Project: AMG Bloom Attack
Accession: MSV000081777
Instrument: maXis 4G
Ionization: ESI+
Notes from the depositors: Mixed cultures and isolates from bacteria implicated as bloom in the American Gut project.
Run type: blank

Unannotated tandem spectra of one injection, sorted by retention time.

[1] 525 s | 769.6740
164.984: 6.9
179.001: 12.7
180.979: 12.2
194.996: 21.6
195.996: 3.5
196.975: 7.6
197.011: 27.1
198.012: 4.7
198.991: 12.7
210.990: 8.1
213.006: 28.0
214.007: 4.4
214.986: 15.2
229.001: 25.2
230.000: 5.0
232.997: 4.5
247.012: 8.9
769.674: 100.0

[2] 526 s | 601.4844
169.039: 6.3
178.998: 13.8
180.984: 8.7
194.993: 20.7
196.975: 9.0
197.014: 21.1
198.009: 10.7
199.006: 9.8
210.991: 9.9
213.007: 26.9
214.005: 9.8
214.990: 16.2
215.989: 6.0
216.984: 8.2
229.004: 18.3
230.003: 6.2
247.014: 6.9
601.488: 100.0

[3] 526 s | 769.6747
164.985: 10.0
179.001: 22.4
180.981: 12.8
194.996: 31.7
195.997: 5.8
196.975: 11.6
197.012: 39.2
198.010: 7.1
198.990: 18.6
210.991: 12.1
213.007: 41.5
214.008: 6.8
214.986: 20.8
229.002: 40.1
230.002: 7.3
232.996: 6.4
247.012: 11.5
769.674: 100.0

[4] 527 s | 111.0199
78.998: 15.3
85.940: 5.8
87.002: 4.2
88.004: 31.5
89.001: 9.7
97.009: 100.0
98.006: 32.8
100.011: 6.5
106.013: 37.7

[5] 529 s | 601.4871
151.025: 8.2
164.984: 5.4
179.001: 14.6
180.978: 5.7
182.982: 5.9
194.997: 23.6
197.010: 19.7
198.987: 13.6
210.991: 14.7
213.006: 44.9
214.984: 14.3
215.006: 13.5
229.001: 27.3
230.992: 5.3
247.013: 15.2
282.111: 5.0
351.217: 5.4
601.485: 100.0

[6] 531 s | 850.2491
223.062: 28.6
225.044: 29.9
285.005: 28.1
286.009: 18.2
297.083: 15.3
299.062: 46.4
300.064: 14.6
355.071: 55.7
356.069: 14.6
359.030: 27.1
371.102: 100.0
372.103: 17.3
373.098: 18.3
429.091: 19.8
430.091: 14.0
445.122: 50.7
446.117: 18.0
808.003: 23.8

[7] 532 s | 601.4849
164.979: 9.0
179.002: 9.7
194.995: 40.1
195.995: 13.8
196.972: 10.7
197.013: 46.5
198.010: 9.9
198.996: 14.3
200.984: 11.5
210.990: 15.8
213.004: 23.0
214.009: 11.8
214.986: 28.7
229.002: 27.2
230.004: 9.5
232.998: 12.8
247.011: 12.5
601.485: 100.0

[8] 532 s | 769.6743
164.985: 9.2
179.001: 16.4
180.980: 15.9
182.996: 4.7
194.996: 32.5
195.995: 4.7
196.976: 9.6
197.011: 32.8
198.991: 19.0
210.991: 13.0
213.006: 35.8
214.004: 5.1
214.986: 20.8
229.002: 29.5
230.001: 6.2
232.995: 9.0
247.012: 9.6
769.674: 100.0

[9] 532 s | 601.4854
164.983: 11.6
178.999: 22.6
180.982: 17.7
194.998: 27.1
195.998: 11.9
197.011: 34.7
198.993: 19.1
210.992: 13.3
213.003: 29.6
214.984: 30.0
215.984: 12.3
216.986: 9.0
228.999: 27.3
231.005: 14.1
232.999: 18.3
247.013: 17.0
267.096: 9.4
601.485: 100.0

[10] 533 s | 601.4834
164.985: 6.7
179.000: 11.8
180.980: 18.7
182.999: 4.4
194.996: 15.8
197.011: 22.4
198.007: 8.1
198.987: 11.7
210.989: 9.1
213.004: 31.1
214.987: 28.6
228.999: 12.5
230.004: 6.9
230.983: 4.8
232.993: 6.8
247.008: 7.0
449.290: 5.8
601.485: 100.0

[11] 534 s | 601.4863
164.987: 5.3
178.997: 16.1
180.002: 5.9
180.981: 8.3
184.995: 5.6
194.996: 21.6
197.007: 11.7
198.013: 6.9
198.990: 18.7
210.988: 9.2
213.007: 18.5
214.005: 7.3
214.988: 23.5
229.001: 42.7
233.002: 9.0
247.010: 14.8
281.106: 15.0
601.484: 100.0

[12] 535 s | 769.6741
164.984: 5.2
179.001: 10.6
180.980: 8.9
194.996: 17.2
196.976: 7.0
197.012: 23.0
198.012: 4.0
198.991: 12.2
210.991: 9.3
213.006: 21.8
214.006: 5.2
214.986: 13.8
229.002: 20.2
230.001: 4.6
231.014: 3.4
232.997: 3.5
247.012: 6.5
769.675: 100.0

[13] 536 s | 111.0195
83.997: 6.4
88.004: 26.6
89.000: 9.7
97.009: 100.0
100.013: 9.1
101.006: 6.0
106.014: 44.9
107.013: 13.9
109.014: 6.6

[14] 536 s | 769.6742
164.985: 8.8
179.001: 17.3
180.980: 13.1
182.995: 4.5
194.996: 19.2
196.976: 9.8
197.011: 27.1
198.011: 5.3
198.991: 14.1
210.990: 10.8
213.006: 30.1
214.005: 5.4
214.986: 16.6
229.001: 26.7
230.002: 4.2
232.997: 4.1
247.012: 8.8
769.674: 100.0

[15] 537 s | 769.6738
164.986: 8.2
179.000: 15.5
180.980: 11.3
182.995: 4.7
194.995: 22.8
196.976: 8.7
197.011: 27.8
198.011: 5.6
198.991: 18.4
210.991: 9.6
213.007: 27.7
214.007: 4.8
214.986: 17.4
229.001: 27.1
230.003: 4.4
232.995: 4.6
247.011: 8.9
769.674: 100.0

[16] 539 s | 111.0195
87.981: 6.9
88.003: 61.8
97.009: 100.0
98.006: 15.2
100.011: 12.9
102.956: 8.8
105.014: 12.0
106.013: 40.1
107.012: 26.7

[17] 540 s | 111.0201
88.004: 31.5
89.007: 16.6
96.008: 16.6
97.010: 65.2
98.005: 34.2
106.016: 100.0
107.013: 62.5

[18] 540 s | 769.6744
164.985: 5.9
179.000: 12.7
180.980: 9.8
182.996: 5.7
194.996: 18.8
195.997: 4.2
196.976: 6.2
197.011: 26.8
198.011: 5.0
198.990: 12.5
210.991: 10.7
213.006: 25.7
214.986: 15.0
229.001: 25.5
230.001: 4.3
232.998: 4.6
247.012: 7.4
769.675: 100.0

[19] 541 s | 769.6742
164.985: 9.7
179.000: 20.9
180.980: 14.0
182.997: 5.1
194.995: 26.2
196.976: 8.7
197.012: 36.9
198.011: 6.3
198.991: 17.5
210.990: 12.2
213.006: 36.1
214.008: 5.2
214.987: 21.0
229.002: 34.1
230.003: 5.8
232.996: 6.4
247.013: 12.0
769.674: 100.0

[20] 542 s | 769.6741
164.986: 3.9
179.000: 11.0
180.981: 6.6
194.996: 15.5
196.977: 5.1
197.010: 16.9
198.011: 3.6
198.991: 11.1
210.991: 6.8
213.006: 21.2
214.008: 3.4
214.986: 11.7
229.001: 19.7
230.001: 3.2
231.001: 2.9
232.996: 3.5
247.012: 6.5
769.674: 100.0

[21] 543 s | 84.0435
83.060: 23.6
84.043: 100.0
84.080: 13.2

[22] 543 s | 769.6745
164.986: 10.7
179.001: 23.2
180.979: 19.2
182.994: 7.6
194.995: 35.3
196.975: 14.9
197.011: 48.0
198.011: 7.8
198.990: 29.7
210.991: 14.4
213.007: 47.6
214.007: 7.8
214.986: 29.0
229.002: 41.6
230.001: 6.5
232.996: 7.8
247.013: 15.0
769.674: 100.0

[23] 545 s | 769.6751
164.985: 5.4
179.001: 11.9
180.980: 8.9
182.995: 3.3
194.996: 16.0
196.977: 6.5
197.012: 21.3
198.012: 5.6
198.991: 13.2
199.990: 2.9
210.990: 7.7
213.007: 24.3
214.986: 13.0
229.002: 23.3
230.001: 3.3
232.995: 4.2
247.010: 7.4
769.673: 100.0

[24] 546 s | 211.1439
81.071: 51.0
82.064: 42.9
86.090: 91.8
98.058: 51.0
114.094: 57.1
115.089: 38.8
116.965: 59.2
123.078: 32.6
138.126: 100.0
154.075: 59.2
155.061: 51.0
166.125: 36.7
168.080: 55.1
192.980: 53.0

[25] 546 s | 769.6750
164.984: 5.4
179.001: 13.9
180.980: 10.9
182.995: 4.4
194.995: 21.3
196.976: 7.6
197.012: 28.2
198.011: 5.2
198.991: 13.5
210.992: 10.1
213.006: 26.8
214.006: 5.5
214.986: 13.5
229.002: 25.2
230.001: 4.1
232.995: 4.4
247.013: 10.3
769.674: 100.0

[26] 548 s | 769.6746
164.986: 7.2
179.000: 16.3
180.981: 12.3
182.995: 5.5
194.996: 20.4
196.978: 7.8
197.012: 29.0
198.012: 4.7
198.992: 19.6
210.991: 10.9
213.007: 36.1
214.006: 7.1
214.986: 17.8
229.001: 33.7
231.013: 5.2
232.997: 5.7
247.012: 11.1
769.675: 100.0

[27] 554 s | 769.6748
164.984: 5.9
178.999: 13.9
180.980: 8.9
182.995: 4.1
194.996: 20.5
196.975: 7.4
197.011: 29.8
198.011: 6.0
198.990: 17.6
210.991: 9.2
213.006: 27.5
214.006: 6.1
214.985: 17.3
229.001: 23.8
230.001: 4.3
232.996: 5.2
247.011: 5.6
769.673: 100.0

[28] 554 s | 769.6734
164.984: 8.1
179.000: 18.7
180.980: 15.6
182.994: 7.7
194.996: 25.2
196.975: 10.0
197.011: 34.9
198.010: 5.4
198.990: 18.4
210.990: 14.7
213.006: 36.9
214.006: 6.4
214.986: 19.6
229.000: 34.3
231.006: 5.2
232.994: 6.7
247.012: 10.8
769.673: 100.0

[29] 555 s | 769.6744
164.985: 7.3
179.001: 20.4
180.980: 14.6
194.996: 26.0
196.976: 8.3
197.011: 31.2
198.011: 6.1
198.991: 20.1
210.990: 14.5
213.006: 35.5
214.006: 7.9
214.985: 20.4
229.001: 33.5
230.000: 5.6
231.003: 6.9
232.997: 6.4
247.011: 10.4
769.674: 100.0

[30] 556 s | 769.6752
164.985: 7.7
179.001: 20.2
180.979: 12.6
182.995: 6.6
194.996: 24.0
196.976: 9.2
197.011: 31.8
198.012: 5.0
198.992: 16.5
210.991: 11.3
213.006: 31.3
214.009: 7.1
214.986: 19.8
229.002: 32.0
230.003: 4.9
232.997: 4.6
247.011: 12.5
769.675: 100.0

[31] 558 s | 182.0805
85.074: 7.1
98.096: 5.2
108.082: 9.1
109.072: 7.5
122.056: 4.9
136.109: 8.1
146.058: 5.8
153.140: 5.5
164.068: 12.3
165.092: 14.3
182.083: 100.0

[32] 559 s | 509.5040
138.010: 3.9
253.211: 5.4
253.266: 30.3
254.207: 6.4
254.250: 59.3
255.249: 19.8
257.998: 4.1
271.273: 45.1
281.298: 8.7
282.278: 100.0
283.281: 6.2
299.243: 4.4
299.311: 48.5
300.309: 20.7
327.333: 9.3
463.362: 4.8
507.300: 4.9
509.508: 53.3

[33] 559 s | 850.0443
148.962: 5.9
182.965: 6.1
185.943: 6.1
215.133: 5.9
238.963: 10.3
245.943: 11.8
290.927: 6.3
328.970: 5.9
359.954: 6.1
430.092: 6.5
460.984: 7.6
472.960: 6.3
563.967: 9.2
655.973: 8.6
675.969: 14.1
808.002: 100.0
809.002: 24.6
850.052: 7.1

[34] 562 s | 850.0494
234.964: 7.5
245.938: 8.8
246.918: 9.9
250.911: 8.1
266.930: 8.1
273.943: 6.6
299.923: 9.0
328.954: 6.6
431.947: 9.9
451.964: 9.0
523.953: 11.7
655.977: 7.0
675.991: 14.3
694.013: 8.4
807.999: 100.0
808.350: 7.0
808.995: 18.7
850.051: 12.3

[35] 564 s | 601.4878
164.982: 7.0
179.000: 17.6
180.979: 12.9
194.992: 15.1
195.998: 5.9
196.977: 13.0
197.012: 29.7
198.008: 6.4
198.993: 17.5
199.988: 8.1
210.992: 8.4
213.008: 38.8
214.989: 13.8
216.983: 6.0
229.005: 20.2
247.013: 9.7
281.108: 8.4
601.486: 100.0

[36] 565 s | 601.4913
151.019: 9.0
164.988: 13.6
165.983: 8.4
178.968: 8.8
179.000: 10.8
180.977: 15.0
194.994: 9.2
196.976: 16.6
197.013: 41.9
198.991: 16.3
210.992: 8.4
213.003: 26.9
214.013: 16.4
214.985: 34.8
216.002: 8.0
229.004: 22.8
267.077: 9.5
601.489: 100.0

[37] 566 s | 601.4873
164.984: 9.7
169.033: 10.4
178.998: 10.6
180.977: 14.5
183.014: 11.5
194.996: 16.5
197.012: 44.4
198.993: 23.1
199.991: 13.4
212.978: 7.7
213.008: 22.4
229.000: 24.7
230.005: 9.5
233.001: 7.7
247.008: 12.5
267.090: 10.2
281.112: 11.3
601.487: 100.0

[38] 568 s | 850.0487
192.001: 7.8
200.959: 6.1
232.919: 8.7
233.913: 6.7
245.936: 18.5
317.940: 6.7
327.995: 6.5
370.907: 6.3
412.942: 5.9
523.947: 6.7
563.971: 11.7
655.973: 7.2
675.991: 15.6
676.960: 9.6
693.989: 7.4
808.004: 100.0
809.001: 29.1
850.045: 8.7

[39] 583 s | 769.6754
164.987: 6.6
179.000: 15.3
180.981: 6.5
182.995: 3.3
194.995: 11.9
195.999: 2.5
196.977: 5.7
197.012: 17.8
198.989: 10.2
210.991: 6.0
213.006: 21.9
214.986: 9.2
215.987: 2.7
229.001: 18.8
229.999: 2.4
231.015: 3.1
247.011: 8.5
769.673: 100.0

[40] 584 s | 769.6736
179.000: 13.0
180.980: 9.0
194.995: 13.8
195.998: 5.8
196.976: 6.5
197.011: 26.1
198.012: 5.6
198.991: 13.0
210.991: 10.5
213.006: 22.2
214.004: 4.5
214.986: 8.4
229.001: 23.7
230.002: 5.3
231.001: 4.8
232.996: 5.2
247.011: 8.2
769.673: 100.0

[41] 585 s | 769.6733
164.985: 4.6
179.000: 6.1
180.980: 7.3
182.996: 2.8
194.993: 9.6
196.974: 6.6
197.011: 19.7
198.990: 8.1
210.992: 3.8
213.008: 18.1
214.005: 3.1
214.987: 10.9
215.985: 4.0
229.002: 14.1
230.000: 3.9
231.010: 3.6
247.011: 4.7
769.674: 100.0

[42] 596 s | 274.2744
84.080: 8.8
230.248: 8.4
256.264: 14.4
274.277: 100.0

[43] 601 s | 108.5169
75.944: 12.6
77.999: 11.4
79.001: 33.1
87.006: 31.5
88.005: 41.3
88.953: 11.4
91.938: 9.8
96.961: 9.1
97.008: 95.7
98.007: 66.9
101.011: 13.0
101.961: 11.4
106.014: 100.0
106.991: 10.6
107.006: 11.4

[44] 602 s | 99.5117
78.998: 4.8
79.998: 4.6
83.924: 2.3
88.003: 47.8
88.083: 1.6
89.001: 9.1
93.002: 1.6
93.948: 1.3
96.006: 1.9
97.009: 100.0
97.137: 1.7
98.007: 14.4

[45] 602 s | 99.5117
74.938: 2.8
78.998: 6.2
83.994: 1.8
87.003: 10.2
88.003: 32.5
89.001: 10.1
90.004: 1.1
92.023: 1.1
92.947: 1.2
95.007: 1.1
96.009: 8.2
97.009: 100.0
97.061: 1.4
97.121: 1.1
98.007: 23.6

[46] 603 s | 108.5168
77.998: 5.5
79.019: 1.5
85.004: 4.5
86.006: 9.0
87.003: 100.0
88.003: 2.9
89.000: 1.4
92.963: 1.6
93.002: 1.8
95.010: 7.9
95.082: 1.8
96.009: 58.7
97.011: 9.3
98.011: 8.0
98.935: 1.5
105.013: 15.9
106.016: 5.3
107.016: 3.5

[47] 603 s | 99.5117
76.936: 1.9
78.999: 3.0
87.004: 42.9
88.003: 29.0
88.027: 3.1
89.000: 10.0
90.946: 4.9
94.938: 1.8
96.009: 32.1
97.009: 100.0
97.128: 2.2
98.007: 13.9

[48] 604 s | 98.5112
77.997: 9.3
78.998: 2.2
81.926: 1.9
82.995: 2.8
86.002: 3.5
87.004: 100.0
87.098: 1.7
88.002: 15.4
88.022: 5.8
89.000: 2.7
90.947: 5.7
93.004: 1.6
95.013: 1.3
96.009: 93.7
96.084: 1.2
97.009: 37.2

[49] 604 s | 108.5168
77.998: 6.5
79.018: 1.4
85.005: 2.0
86.006: 8.4
87.003: 100.0
87.091: 1.2
87.117: 1.4
88.003: 1.9
88.946: 1.2
89.942: 1.3
93.018: 1.1
95.011: 6.8
96.008: 58.0
98.011: 1.9
104.013: 1.4
105.013: 4.2
106.013: 2.5

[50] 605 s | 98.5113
77.003: 1.0
77.998: 8.3
79.017: 1.5
86.006: 7.2
87.003: 100.0
87.057: 1.1
87.954: 1.1
88.004: 7.5
88.020: 2.3
90.946: 2.3
92.946: 1.4
95.011: 5.8
95.036: 1.1
96.008: 80.6
97.008: 7.6

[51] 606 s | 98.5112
77.998: 7.6
86.008: 2.9
87.003: 85.8
88.004: 4.5
88.021: 1.4
90.010: 1.3
90.945: 5.5
95.011: 6.3
96.008: 100.0
97.008: 6.2

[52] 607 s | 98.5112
77.998: 5.5
82.996: 1.4
86.006: 4.9
87.003: 100.0
88.004: 2.7
90.946: 6.5
95.011: 6.1
96.008: 97.7
97.008: 3.7

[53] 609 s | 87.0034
75.009: 100.0
77.997: 20.8
84.012: 37.7
87.004: 90.6

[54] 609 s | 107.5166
77.002: 3.9
84.017: 5.3
86.005: 74.7
86.104: 2.9
86.971: 7.4
87.002: 42.2
88.930: 13.2
90.948: 11.1
93.019: 21.4
93.068: 2.7
95.012: 100.0
96.007: 20.0
98.110: 7.2

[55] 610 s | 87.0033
75.074: 26.9
87.003: 100.0

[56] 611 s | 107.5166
80.922: 8.9
84.016: 10.8
86.006: 91.9
86.974: 5.6
87.004: 53.1
87.973: 8.9
88.002: 4.4
88.930: 31.9
88.953: 8.3
93.019: 16.9
95.011: 100.0
95.045: 4.4
96.010: 26.1
97.027: 10.3
97.952: 12.8
99.007: 7.8
104.016: 8.9
106.014: 8.6

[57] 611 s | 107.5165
84.014: 7.2
84.083: 6.0
86.006: 100.0
87.002: 24.2
88.929: 12.1
90.944: 4.3
93.019: 37.2
95.011: 55.4
96.008: 31.4
97.952: 4.9
104.015: 11.9
104.123: 2.3
105.034: 8.7

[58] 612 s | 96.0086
77.001: 11.0
85.005: 18.2
86.006: 100.0
87.001: 17.1
93.019: 19.9
96.008: 33.7

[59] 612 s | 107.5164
77.007: 13.6
81.995: 10.8
84.014: 19.7
86.006: 100.0
87.002: 30.8
88.931: 8.2
90.944: 10.8
93.019: 45.2
95.011: 52.7
96.008: 31.5
96.103: 5.4
98.014: 10.0
104.014: 12.2

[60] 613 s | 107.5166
85.006: 8.9
86.006: 100.0
87.003: 42.3
88.933: 2.9
90.901: 8.7
93.020: 81.5
94.012: 6.0
95.011: 57.7
96.010: 22.0
97.952: 9.4
98.016: 7.1
99.936: 6.5
104.017: 37.2
105.015: 5.3

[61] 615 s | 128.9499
89.006: 25.7
89.938: 20.0
100.944: 28.6
106.965: 47.1
113.959: 31.4
114.026: 42.8
115.001: 22.9
128.947: 100.0

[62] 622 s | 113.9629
84.044: 11.0
90.948: 63.6
90.997: 11.6
100.943: 25.7
108.959: 30.2
113.963: 100.0

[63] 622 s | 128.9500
87.937: 5.2
89.940: 7.5
90.947: 9.5
99.009: 6.9
106.993: 7.2
111.051: 13.1
111.967: 12.1
116.986: 7.5
121.958: 5.9
128.951: 100.0

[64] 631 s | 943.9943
197.123: 11.0
203.973: 12.2
211.143: 9.1
247.926: 9.1
339.996: 9.1
466.753: 10.6
500.364: 9.9
550.000: 12.2
593.288: 9.5
640.850: 10.3
648.843: 16.3
665.321: 11.0
669.947: 10.3
715.979: 11.0
724.825: 9.9
736.197: 12.9
744.443: 12.5
943.989: 100.0

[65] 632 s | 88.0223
76.515: 100.0
86.006: 33.3

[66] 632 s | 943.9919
224.958: 12.1
311.959: 8.8
312.059: 8.8
355.877: 7.9
358.437: 10.0
410.900: 8.2
419.219: 9.1
451.230: 9.4
468.708: 8.5
527.841: 9.4
612.785: 11.5
616.198: 8.2
685.732: 8.8
745.693: 8.5
753.202: 12.1
764.923: 11.2
788.182: 7.9
943.985: 100.0

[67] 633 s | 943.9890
229.103: 11.5
293.962: 10.4
343.734: 11.8
389.763: 11.1
408.426: 12.2
442.289: 11.5
479.293: 9.3
482.120: 11.8
554.192: 9.7
573.735: 16.8
604.357: 9.7
650.081: 9.7
667.731: 9.3
668.166: 17.2
722.749: 10.8
802.292: 10.8
879.817: 9.7
943.997: 100.0

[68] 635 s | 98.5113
77.996: 9.5
87.002: 100.0
90.946: 9.1
95.012: 21.6
96.008: 99.0

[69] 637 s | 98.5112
77.997: 8.7
87.003: 100.0
90.948: 6.3
92.950: 9.9
96.007: 16.3

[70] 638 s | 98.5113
87.004: 82.5
88.017: 11.3
90.946: 5.4
93.020: 11.7
96.009: 100.0

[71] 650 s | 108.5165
80.937: 7.2
82.986: 10.2
87.004: 100.0
95.010: 12.8
96.010: 78.1
98.936: 7.2
99.947: 8.3
105.014: 17.4

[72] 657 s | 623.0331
125.988: 18.4
212.917: 26.2
228.908: 17.4
243.939: 16.3
245.933: 22.9
246.922: 16.7
247.932: 28.2
269.938: 20.6
274.928: 17.4
287.950: 22.7
289.938: 17.4
333.945: 23.2
393.966: 18.1
413.979: 30.5
455.977: 33.0
476.006: 15.8
540.008: 59.6
623.031: 100.0

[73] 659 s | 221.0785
84.959: 52.2
95.012: 65.2
98.989: 65.2
112.982: 73.9
118.945: 54.4
149.013: 37.0
158.989: 37.0
162.937: 100.0
177.017: 65.2
178.961: 65.2
181.953: 73.9
198.971: 52.2
202.105: 43.5
214.998: 89.2
215.212: 30.4

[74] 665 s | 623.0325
204.976: 31.6
225.935: 16.6
228.912: 17.6
241.949: 26.0
245.931: 42.3
247.934: 25.5
267.942: 28.8
287.932: 15.8
291.940: 17.9
311.950: 21.9
331.955: 25.3
413.979: 29.3
415.973: 19.4
455.984: 24.2
475.997: 67.6
477.997: 32.4
540.010: 43.6
623.033: 100.0
